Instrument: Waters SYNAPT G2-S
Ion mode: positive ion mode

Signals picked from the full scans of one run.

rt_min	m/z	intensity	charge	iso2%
10.29	657.427	9.6e3	-	-
10.29	654.422	6.0e3	-	-
10.29	804.548	5.3e3	1	-
10.41	478.328	1.7e4	1	-
10.41	750.509	1.3e4	-	-
10.41	706.479	1.1e4	-	-
10.41	820.580	6.8e3	-	-
10.41	398.761	5.9e3	-	-
10.41	752.984	4.6e3	-	-
10.41	100.957	2.9e3	-	-
10.41	184.073	2.9e3	-	-
10.52	758.568	9.4e5	1	10
10.52	708.456	5.9e3	-	-
10.52	139.988	5.5e3	-	-
10.52	880.476	3.9e3	-	-
10.52	896.449	3.3e3	-	-
10.52	337.167	3.0e3	-	-
10.65	780.550	1.4e5	1	-
10.65	796.523	6.8e4	1	-
10.91	722.465	1.3e4	-	-
10.91	719.463	8.8e3	-	-
10.91	748.483	8.1e3	-	-
10.91	786.026	4.8e3	-	-
11.02	721.474	1.3e4	-	-
11.02	777.501	1.1e4	-	-
11.02	709.469	1.0e4	-	-
11.02	699.457	9.9e3	-	-
11.02	690.452	8.5e3	-	-
11.02	770.491	7.6e3	-	-
11.02	688.446	7.5e3	-	-
11.02	672.442	6.8e3	-	-
11.02	768.103	6.7e3	-	-
11.15	806.565	6.5e4	1	-
11.15	798.526	2.0e4	-	-
11.15	800.527	1.7e4	-	-
11.15	778.523	1.6e4	-	-
11.15	793.525	1.5e4	-	-
11.15	765.503	1.5e4	-	-
11.15	809.526	1.5e4	-	-
11.15	816.545	1.4e4	-	-
11.15	790.520	1.3e4	-	-
11.15	804.539	1.2e4	-	-
11.15	756.495	1.2e4	-	-
11.15	133.086	1.1e4	-	-
11.15	715.480	1.1e4	-	-
11.15	772.504	1.0e4	2	-
11.15	863.571	1.0e4	-	-
11.15	754.484	9.5e3	-	-
11.15	866.579	9.1e3	-	-
11.15	725.470	9.1e3	-	-
11.15	760.486	8.6e3	1	-
11.15	781.495	8.5e3	-	-
11.15	734.480	8.4e3	-	-
11.15	720.461	7.5e3	-	-
11.15	145.123	7.2e3	-	-
11.15	147.102	6.9e3	-	-
11.15	678.439	6.1e3	-	-
11.15	757.480	5.8e3	-	-
11.15	782.913	5.4e3	-	-
11.28	784.583	1.4e5	1	12
11.28	822.542	2.9e4	1	46
11.28	735.491	2.1e4	-	-
11.28	794.520	1.7e4	-	-
11.28	736.482	1.7e4	-	-
11.28	773.508	1.7e4	-	-
11.28	745.488	1.6e4	-	-
11.28	750.495	1.6e4	-	-
11.28	749.503	1.6e4	-	-
11.28	764.508	1.6e4	2	-
11.28	782.520	1.5e4	-	-
11.28	761.508	1.5e4	-	-
11.28	724.479	1.4e4	-	-
11.28	706.465	1.4e4	-	-
11.28	812.536	1.4e4	-	-
11.28	731.477	1.4e4	-	-
11.28	769.506	1.3e4	-	-
11.28	727.484	1.3e4	-	-
11.28	723.480	1.3e4	2	-
11.28	831.546	1.3e4	-	-
11.28	815.535	1.3e4	-	-
11.28	851.569	1.3e4	-	-
11.28	707.457	1.2e4	-	-
11.28	718.470	1.2e4	-	-
11.28	813.538	1.2e4	-	-
11.28	751.488	1.2e4	-	-
11.28	730.484	1.2e4	-	-
11.28	766.489	1.1e4	-	-
11.28	826.552	1.1e4	-	-
11.28	834.548	1.1e4	-	-
11.28	853.556	1.0e4	-	-
11.28	746.481	1.0e4	-	-
11.28	872.574	9.8e3	-	-
11.28	787.508	9.7e3	-	-
11.28	828.550	9.6e3	-	-
11.28	717.472	9.6e3	-	-
11.28	689.455	9.5e3	-	-
11.28	821.538	9.4e3	-	-
11.28	710.461	9.3e3	-	-
11.28	795.513	9.3e3	-	-
11.28	855.565	8.9e3	-	-
11.28	870.577	8.6e3	-	-
11.28	744.302	8.6e3	-	-
11.28	680.445	8.2e3	-	-
11.28	698.464	8.2e3	-	-
11.28	752.309	8.0e3	-	-
11.28	752.996	7.9e3	-	-
11.28	697.463	7.8e3	-	-
11.28	792.509	7.8e3	-	-
11.28	756.100	7.7e3	-	-
11.28	765.105	7.5e3	-	-
11.28	736.282	7.4e3	-	-
11.28	730.083	7.2e3	-	-
11.28	744.892	7.2e3	-	-
11.28	775.515	7.1e3	2	-
11.28	159.138	7.0e3	-	-
11.28	683.448	6.9e3	-	-
11.28	871.559	6.8e3	-	-
11.28	191.128	6.8e3	-	-
11.28	810.516	6.7e3	-	-
11.28	660.435	6.7e3	-	-
11.28	753.694	6.6e3	-	-
11.28	735.821	6.6e3	-	-
11.28	790.337	6.4e3	-	-
11.28	760.323	6.4e3	-	-
11.28	857.557	6.3e3	-	-
11.28	739.314	6.3e3	-	-
11.28	681.447	6.1e3	-	-
11.28	794.029	6.0e3	-	-
11.28	753.893	6.0e3	-	-
11.28	782.713	5.9e3	-	-
11.28	749.306	5.9e3	-	-
11.28	703.455	5.9e3	-	-
11.28	749.475	5.8e3	-	-
11.41	834.598	1.6e5	-	-
11.41	856.574	2.4e4	-	-
11.41	780.508	1.8e4	-	-
11.41	785.520	1.7e4	-	-
11.41	738.490	1.7e4	-	-
11.41	768.501	1.7e4	-	-
11.41	770.507	1.7e4	-	-
11.41	741.488	1.6e4	1	69
11.41	732.483	1.6e4	-	-
11.41	737.497	1.6e4	2	-
11.41	753.494	1.6e4	-	-
11.41	767.509	1.5e4	-	-
11.41	747.493	1.5e4	-	-
11.41	776.512	1.5e4	1	66
11.41	817.536	1.5e4	-	-
11.41	713.466	1.4e4	2	-
11.41	720.480	1.4e4	2	-
11.41	705.474	1.4e4	2	-
11.41	783.520	1.3e4	-	-
11.41	805.535	1.3e4	-	-
11.41	762.496	1.3e4	1	-
11.41	775.525	1.3e4	-	-
11.41	763.520	1.2e4	-	-
11.41	838.549	1.2e4	1	-
11.41	852.563	1.2e4	-	-
11.41	712.470	1.2e4	-	-
11.41	692.456	1.2e4	-	-
11.41	784.527	1.2e4	-	-
11.41	748.490	1.2e4	-	-
11.41	740.494	1.2e4	-	-
11.41	766.517	1.2e4	-	-
11.41	691.463	1.2e4	-	-
11.41	788.511	1.2e4	-	-
11.41	814.543	1.2e4	-	-
11.41	835.545	1.2e4	-	-
11.41	842.554	1.0e4	-	-
11.41	750.299	1.0e4	-	-
11.41	732.889	1.0e4	-	-
11.41	789.517	1.0e4	-	-
11.41	802.538	9.9e3	-	-
11.41	770.909	9.9e3	-	-
11.41	847.550	9.6e3	-	-
11.41	881.580	9.5e3	-	-
11.41	729.291	9.4e3	-	-
11.41	877.576	9.2e3	-	-
11.41	869.581	9.1e3	-	-
11.41	758.905	9.1e3	-	-
11.41	897.582	8.7e3	-	-
11.41	762.301	8.5e3	-	-
11.41	767.905	8.4e3	-	-
11.41	801.516	8.3e3	-	-
11.41	775.920	7.9e3	-	-
11.41	757.093	7.8e3	-	-
11.41	754.999	7.8e3	-	-
11.41	757.913	7.8e3	-	-
11.41	759.103	7.7e3	-	-
11.41	700.468	7.7e3	-	-
11.41	833.549	7.7e3	-	-
11.41	767.113	7.7e3	-	-
11.41	744.992	7.6e3	-	-
11.41	750.693	7.6e3	-	-
11.41	832.534	7.5e3	-	-
11.41	846.561	7.5e3	-	-
11.41	779.910	7.3e3	-	-
11.41	674.451	7.0e3	-	-
11.41	768.304	6.8e3	-	-
11.41	792.540	6.6e3	2	-
